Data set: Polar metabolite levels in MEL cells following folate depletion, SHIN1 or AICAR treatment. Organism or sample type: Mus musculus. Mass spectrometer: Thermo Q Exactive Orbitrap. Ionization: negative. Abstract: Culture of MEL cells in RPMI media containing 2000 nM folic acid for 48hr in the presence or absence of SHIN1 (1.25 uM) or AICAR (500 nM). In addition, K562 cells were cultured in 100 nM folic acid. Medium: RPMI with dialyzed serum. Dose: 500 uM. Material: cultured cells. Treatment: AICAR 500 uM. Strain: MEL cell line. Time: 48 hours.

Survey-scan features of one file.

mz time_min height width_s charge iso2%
237.932 18.00 2.0e5 23 - -
764.734 18.00 1.9e5 6 - -
729.412 18.00 1.8e5 9 - -
694.091 18.00 1.8e5 13 - -
708.758 18.00 1.7e5 14 - -
96.977 18.00 1.3e5 95 - -
180.970 18.00 1.2e5 10 - -
813.386 18.00 9.6e4 11 - -
461.836 18.02 1.0e6 10 - -
668.764 18.02 4.8e5 11 - -
621.286 18.02 4.0e5 11 2 -
188.930 18.02 3.0e5 11 - -
524.804 18.02 3.0e5 13 - -
893.683 18.02 2.8e5 9 - -
514.819 18.02 2.7e5 11 - -
747.247 18.02 2.7e5 16 - -
880.694 18.02 2.7e5 13 - -
588.299 18.02 2.4e5 14 - -
800.056 18.02 2.3e5 11 - -
568.303 18.02 2.2e5 7 - -
906.019 18.02 2.1e5 6 - -
774.729 18.02 2.0e5 11 - -
100.989 18.02 1.8e5 30 - -
343.385 18.02 1.6e5 14 - -
702.253 18.02 1.5e5 6 - -
395.865 18.02 1.5e5 11 - -
322.886 18.02 1.3e5 10 - -
805.380 18.02 1.3e5 6 - -
681.755 18.05 8.6e5 11 1 -
701.751 18.05 6.9e5 11 1 -
754.733 18.05 6.1e5 10 1 -
409.356 18.05 5.9e5 16 1 -
787.720 18.05 5.2e5 9 1 -
376.370 18.05 5.0e5 13 - -
807.715 18.05 4.2e5 9 - -
122.972 18.05 2.9e5 13 - -
924.681 18.05 2.8e5 9 - -
670.761 18.05 2.6e5 9 - -
868.686 18.05 2.2e5 7 - -
835.376 18.05 2.2e5 10 - -
682.257 18.05 2.1e5 9 2 -
629.273 18.05 2.0e5 7 - -
649.269 18.05 1.7e5 7 2 -
921.667 18.05 1.7e5 7 - -
986.658 18.05 1.5e5 11 - -
966.664 18.05 1.3e5 9 - -
884.030 18.05 1.3e5 9 - -
776.729 18.05 1.2e5 7 - -
425.847 18.05 1.1e5 9 - -
140.981 18.05 8.9e4 9 - -
575.788 18.07 8.1e5 9 - -
595.784 18.07 7.7e5 10 1 -
356.374 18.07 4.9e5 14 - -
795.707 18.07 3.1e5 7 - -
542.801 18.07 1.9e5 7 - -
818.715 18.07 1.4e5 6 - -
496.826 18.07 1.2e5 9 - -
648.767 18.09 7.4e5 11 1 -
469.823 18.09 6.4e5 10 - -
689.742 18.09 5.7e5 9 1 -
500.823 18.09 5.6e5 14 - -
962.641 18.09 5.6e5 9 - -
709.737 18.09 5.5e5 7 1 -
302.890 18.09 5.2e5 14 - -
684.740 18.09 4.1e5 9 - -
762.721 18.09 4.0e5 9 - -
742.721 18.09 3.6e5 9 1 -
697.730 18.09 3.0e5 9 - -
860.700 18.09 2.6e5 10 - -
815.702 18.09 2.4e5 7 - -
803.694 18.09 1.7e5 6 - -
964.641 18.09 1.4e5 7 - -
606.789 18.09 1.2e5 14 - -
856.677 18.12 1.1e6 9 1 12
750.712 18.12 9.8e5 9 1 -
603.771 18.12 6.1e5 7 1 -
656.754 18.12 5.7e5 9 1 -
636.758 18.12 5.6e5 10 1 -
328.888 18.12 5.2e5 13 - -
872.651 18.12 5.1e5 9 1 25
583.775 18.12 4.6e5 7 1 -
664.741 18.12 3.9e5 7 1 -
717.724 18.12 3.3e5 7 - -
591.762 18.12 3.2e5 10 - -
417.343 18.12 2.9e5 11 - -
978.614 18.12 2.5e5 11 - -
580.771 18.12 2.4e5 9 - -
823.689 18.12 1.8e5 6 - -
725.711 18.12 1.6e5 6 1 -
811.680 18.12 1.5e5 6 - -
940.658 18.12 1.2e5 6 - -
286.896 18.12 1.2e5 14 - -
790.704 18.12 1.2e5 9 - -
686.738 18.12 1.1e5 10 - -
224.921 18.12 9.6e4 10 - -
116.928 18.12 8.4e4 16 - -
391.842 18.14 8.0e5 7 1 -
477.810 18.14 6.3e5 7 1 -
766.686 18.14 5.2e5 10 - -
611.760 18.14 4.2e5 7 1 -
652.732 18.14 3.0e5 9 - -
705.716 18.14 2.5e5 7 - -
364.361 18.14 2.5e5 9 - -
425.330 18.14 1.9e5 9 - -
204.903 18.14 1.8e5 13 - -
550.787 18.14 1.5e5 10 - -
394.860 18.14 1.5e5 11 - -
778.695 18.14 1.5e5 9 - -
384.358 18.14 1.5e5 9 - -
558.776 18.14 1.4e5 6 - -
372.348 18.14 1.3e5 6 - -
622.764 18.14 1.1e5 11 - -
134.985 18.14 1.0e5 30 - -
371.846 18.17 9.9e5 9 1 -
660.719 18.17 8.9e5 10 1 24
222.923 18.17 8.4e5 17 - -
288.895 18.17 5.3e5 16 - -
516.797 18.17 3.9e5 13 - -
619.747 18.17 3.9e5 6 1 -
485.797 18.17 3.8e5 9 - -
700.713 18.17 3.0e5 9 - -
399.830 18.17 2.8e5 10 - -
672.727 18.17 2.7e5 7 - -
607.736 18.17 2.6e5 7 1 -
358.857 18.17 2.6e5 9 - -
599.748 18.17 2.2e5 10 1 -
713.702 18.17 2.2e5 7 - -
627.733 18.17 2.1e5 6 1 -
758.699 18.17 1.5e5 6 - -
994.588 18.17 1.5e5 7 - -
890.623 18.17 1.3e5 9 - -
282.903 18.17 1.3e5 14 - -
156.943 18.17 9.3e4 11 - -
566.762 18.17 8.3e4 9 - -
594.746 18.19 7.8e5 10 - -
676.695 18.19 5.8e5 10 - -
379.833 18.19 5.3e5 9 1 -
782.659 18.19 4.2e5 9 - -
493.784 18.19 3.4e5 9 1 -
888.624 18.19 3.4e5 10 - -
344.862 18.19 2.7e5 13 - -
904.598 18.19 2.5e5 7 - -
596.745 18.19 2.1e5 10 - -
716.687 18.19 1.7e5 10 - -
410.834 18.19 1.5e5 13 - -
638.737 18.19 1.4e5 10 - -
688.703 18.19 1.4e5 6 - -
906.597 18.19 1.4e5 7 - -
139.945 18.19 1.4e5 16 - -
433.317 18.19 1.3e5 6 - -
784.659 18.19 1.2e5 9 - -
718.685 18.19 1.1e5 7 - -
388.820 18.19 1.0e5 7 - -
669.706 18.19 9.6e4 7 - -
440.802 18.21 7.0e5 10 1 -
610.722 18.21 5.8e5 9 - -
532.771 18.21 4.0e5 10 - -
798.633 18.21 3.5e5 9 - -
501.771 18.21 3.0e5 7 1 -
300.872 18.21 2.9e5 14 - -
612.720 18.21 2.1e5 9 - -
678.693 18.21 1.9e5 7 - -
615.724 18.21 1.7e5 6 1 -
920.571 18.21 1.5e5 9 - -
732.661 18.21 1.5e5 7 - -
388.852 18.21 1.4e5 9 - -
800.633 18.21 1.2e5 7 - -
654.711 18.21 1.2e5 9 - -
407.816 18.21 1.2e5 9 - -
441.304 18.21 1.2e5 6 - -
635.720 18.21 1.1e5 7 - -
854.600 18.21 8.4e4 6 - -
570.728 18.24 1.1e6 9 1 30
140.939 18.24 8.5e5 20 - -
692.669 18.24 3.7e5 9 1 32
426.808 18.24 2.6e5 13 - -
814.607 18.24 2.6e5 7 - -
161.957 18.24 2.3e5 17 - -
387.820 18.24 2.3e5 9 - -
509.758 18.24 1.8e5 7 1 -
202.940 18.24 1.5e5 23 - -
623.711 18.24 1.1e5 7 - -
631.699 18.24 9.7e4 7 - -
672.683 18.24 8.7e4 7 - -
684.682 18.24 8.6e4 7 - -
504.755 18.26 1.1e6 10 1 27
304.869 18.26 7.4e5 13 - -
548.745 18.26 4.9e5 10 - -
564.720 18.26 4.1e5 13 - -
626.696 18.26 3.1e5 9 - -
456.776 18.26 2.9e5 9 1 -
395.807 18.26 1.9e5 7 - -
158.950 18.26 1.9e5 17 - -
642.669 18.26 1.9e5 10 - -
550.743 18.26 1.4e5 9 - -
517.745 18.26 1.4e5 7 - -
140.945 18.26 1.3e5 17 - -
628.694 18.26 1.3e5 9 - -
306.867 18.26 1.3e5 9 - -
710.641 18.26 1.2e5 7 - -
639.685 18.26 1.2e5 6 - -
936.546 18.26 1.2e5 9 - -
648.704 18.26 1.1e5 9 - -
216.931 18.26 1.1e5 22 - -
748.636 18.26 9.8e4 9 - -
816.605 18.26 9.6e4 9 - -
112.962 18.26 9.3e4 11 - -
428.806 18.26 8.7e4 10 - -
952.522 18.26 8.7e4 9 - -
244.931 18.26 8.4e4 19 - -
194.908 18.29 7.5e5 16 - -
586.702 18.29 6.0e5 11 1 42
520.729 18.29 6.0e5 10 - -
442.781 18.29 3.8e5 14 - -
238.897 18.29 3.0e5 16 - -
708.643 18.29 2.7e5 10 - -
404.826 18.29 2.5e5 13 - -
522.727 18.29 2.2e5 10 - -
282.887 18.29 1.9e5 17 - -
830.581 18.29 1.8e5 9 - -
724.616 18.29 1.7e5 12 - -
670.685 18.29 1.5e5 7 - -
566.719 18.29 1.4e5 12 - -
686.660 18.29 1.4e5 10 - -
644.668 18.29 1.1e5 7 - -
316.846 18.29 1.0e5 14 - -
764.609 18.29 9.5e4 6 - -
346.821 18.29 9.1e4 13 - -
602.676 18.31 4.1e5 10 - -
604.674 18.31 2.2e5 12 - -
360.836 18.31 1.8e5 14 - -
846.557 18.31 1.7e5 9 - -
177.931 18.31 1.5e5 22 - -
376.810 18.31 1.4e5 16 - -
224.883 18.31 1.3e5 16 - -
444.779 18.31 1.0e5 12 - -
658.643 18.31 9.3e4 10 - -
726.614 18.31 9.0e4 12 - -
542.737 18.31 8.6e4 9 - -
832.579 18.31 8.6e4 10 - -
74.968 18.33 4.1e5 20 - -
536.703 18.33 3.3e5 14 - -
702.634 18.33 1.2e5 10 - -
280.849 18.33 1.0e5 14 - -
862.530 18.33 9.9e4 9 - -
298.876 18.33 9.3e4 17 - -
172.926 18.36 4.9e5 22 - -
420.800 18.36 4.8e5 14 1 27
580.694 18.36 3.5e5 13 - -
538.701 18.36 1.7e5 12 - -
460.753 18.36 1.5e5 16 - -
582.692 18.36 1.5e5 13 - -
740.589 18.36 1.2e5 13 - -
98.949 18.36 1.1e5 14 - -
520.754 18.36 1.0e5 14 - -
718.608 18.36 8.4e4 12 - -
296.823 18.36 8.3e4 16 - -
496.711 18.38 7.3e5 15 1 43
458.755 18.38 3.9e5 14 - -
430.740 18.38 3.7e5 15 - -
618.651 18.38 2.6e5 13 1 53
596.668 18.38 2.2e5 15 - -
240.857 18.38 1.9e5 17 - -
552.676 18.38 1.5e5 15 - -
634.625 18.38 1.3e5 15 - -
362.795 18.38 1.1e5 14 - -
558.712 18.38 9.5e4 13 - -
536.729 18.38 9.2e4 15 - -
216.915 18.41 9.1e5 23 1 16
294.825 18.41 6.9e5 16 - -
436.774 18.41 4.3e5 16 - -
254.871 18.41 2.9e5 17 - -
474.729 18.41 2.3e5 15 - -
97.984 18.41 1.8e5 26 - -
141.973 18.41 1.7e5 22 - -
432.737 18.41 1.6e5 15 - -
116.964 18.41 1.5e5 25 - -
598.666 18.41 1.3e5 15 - -
398.818 18.41 1.1e5 16 - -
162.947 18.43 5.4e5 28 - -
298.861 18.43 3.8e5 17 - -
260.905 18.43 3.7e5 22 - -
438.771 18.43 1.8e5 16 - -
300.859 18.43 9.6e4 16 - -
476.727 18.45 8.8e4 15 - -
512.685 18.48 2.8e5 13 - -
514.683 18.48 1.3e5 13 - -
116.963 18.48 1.3e5 26 - -
232.905 18.48 8.8e4 22 - -
116.955 18.50 1.4e5 18 - -
117.955 18.50 9.6e4 32 - -
94.993 18.55 4.4e5 28 - -
162.960 18.55 3.6e5 6 - -
310.877 18.55 2.3e5 7 - -
366.844 18.55 2.0e5 6 - -
173.009 18.60 3.7e5 73 1 -
448.789 18.80 1.3e5 14 - -
90.971 18.83 9.0e4 28 - -
366.844 18.85 1.2e5 20 - -
244.905 18.88 2.9e5 41 - -
432.815 18.88 1.1e5 20 - -
96.977 18.93 9.5e4 11 - -
310.877 18.98 1.6e5 41 - -
350.870 18.98 1.2e5 39 - -
120.972 19.00 2.0e5 9 - -
135.030 19.20 5.2e5 43 - -
90.971 19.25 1.0e5 48 - -
94.993 19.35 6.6e5 56 - -
154.960 19.35 1.1e5 48 - -
116.928 19.40 2.6e5 39 - -
120.972 19.45 2.1e5 27 - -
116.959 19.63 1.7e5 50 - -
116.928 19.65 3.0e5 18 - -
89.024 19.68 1.4e5 13 - -
94.993 19.73 6.8e5 15 - -
135.030 19.73 4.5e5 6 - -
198.954 19.80 9.7e4 122 - -
96.977 19.93 9.0e4 11 - -
116.928 20.00 3.1e5 18 - -
154.947 20.03 1.4e5 114 - -
95.980 20.13 1.5e5 51 - -
90.971 20.13 1.2e5 57 - -
96.977 20.13 9.9e4 15 - -
100.985 20.15 5.3e5 15 - -
194.906 20.28 6.1e5 86 - -
250.947 20.38 2.2e5 80 - -
154.960 20.38 1.5e5 71 - -
195.906 20.38 1.0e5 81 1 -
96.977 20.38 8.6e4 11 - -
116.928 20.40 3.4e5 24 - -
120.972 20.40 2.6e5 71 - -
328.925 20.40 1.8e5 66 - -
254.919 20.40 1.6e5 98 - -
314.886 20.40 1.2e5 75 - -
194.952 20.40 9.0e4 116 - -
94.993 20.45 7.6e5 51 - -
172.970 20.45 3.2e5 122 - -
75.009 20.45 1.4e5 57 - -
272.883 20.45 1.2e5 81 - -
406.902 20.45 9.2e4 59 - -
99.009 20.53 2.8e5 8 - -
100.985 20.55 7.6e5 26 - -
105.019 20.55 6.9e5 8 - -
228.931 20.55 3.5e5 18 1 -
109.041 20.55 3.2e5 8 - -
334.896 20.55 1.9e5 11 - -
188.939 20.55 1.7e5 32 - -
400.868 20.55 1.3e5 9 - -
294.903 20.55 1.2e5 11 - -
121.029 20.55 1.1e5 29 - -
206.950 20.55 1.0e5 117 - -
268.924 20.55 9.2e4 11 - -
75.009 20.58 1.0e6 14 - -
89.024 20.58 6.9e5 17 - -
117.019 20.58 3.5e5 11 1 -
101.024 20.58 3.0e5 30 - -
88.004 20.58 2.3e5 15 - -
129.056 20.58 1.3e5 17 - -
107.025 20.58 9.1e4 15 - -
98.025 20.60 2.4e5 11 - -
95.980 20.60 1.5e5 36 - -
136.051 20.60 1.0e5 11 - -
94.993 20.65 5.2e5 15 - -
83.025 20.65 4.3e5 15 - -
109.040 20.65 3.4e5 23 1 -
106.041 20.65 3.0e5 26 - -
74.025 20.65 2.1e5 14 - -
122.036 20.65 1.4e5 29 - -
136.051 20.70 9.1e4 20 - -
105.019 20.73 6.2e5 14 - -
106.943 20.73 1.6e5 8 - -
106.943 20.86 2.9e5 12 - -
74.025 20.86 2.0e5 8 - -
334.896 20.88 1.7e5 9 - -
400.868 20.88 1.4e5 6 - -
94.993 20.91 2.5e5 8 - -
99.009 20.93 2.4e5 6 - -
